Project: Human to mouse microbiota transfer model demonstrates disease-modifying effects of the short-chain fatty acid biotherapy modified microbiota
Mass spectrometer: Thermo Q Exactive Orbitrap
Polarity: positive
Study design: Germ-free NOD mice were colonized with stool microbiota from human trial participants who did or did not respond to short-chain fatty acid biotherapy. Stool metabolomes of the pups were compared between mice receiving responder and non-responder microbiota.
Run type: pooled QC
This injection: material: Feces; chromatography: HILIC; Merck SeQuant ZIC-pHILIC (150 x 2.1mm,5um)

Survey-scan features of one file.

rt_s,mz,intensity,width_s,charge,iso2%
938,189.172,2.3e5,7,-,-
938,114.055,1.9e5,7,-,-
939,142.590,9.3e5,15,-,-
939,518.184,7.8e5,10,-,-
939,231.191,7.3e5,10,-,-
939,268.894,4.3e5,31,-,-
939,390.199,3.9e5,16,-,-
939,413.289,3.3e5,15,-,-
940,205.082,1.2e6,12,-,-
940,341.219,4.0e5,30,-,-
940,112.087,3.5e5,52,-,-
940,143.155,3.3e5,24,-,-
940,284.034,2.9e5,14,-,-
940,88.076,2.5e5,32,-,-
941,275.062,8.3e5,14,-,-
941,453.311,3.6e5,8,-,-
941,239.106,3.4e5,76,-,-
941,341.193,3.2e5,8,-,-
941,213.178,2.7e5,10,-,-
941,157.029,2.6e5,13,-,-
942,192.126,4.5e5,23,-,-
942,294.218,3.7e5,30,-,-
942,182.025,2.5e5,7,-,-
943,351.752,1.0e6,19,-,-
943,231.048,8.6e5,10,-,-
943,331.756,5.7e5,21,-,-
943,120.973,3.6e5,60,-,-
944,171.150,6.1e5,431,-,-
944,190.108,3.7e5,50,-,-
944,158.081,3.4e5,13,-,-
944,90.091,2.4e5,16,-,-
944,193.143,2.4e5,70,-,-
944,116.144,2.2e5,13,-,-
945,347.167,4.5e5,8,-,-
945,617.180,3.1e5,23,-,-
945,290.208,2.9e5,41,-,-
945,136.062,2.7e5,20,-,-
945,292.115,2.7e5,9,-,-
946,191.067,8.7e5,14,-,-
946,200.201,4.0e5,18,-,-
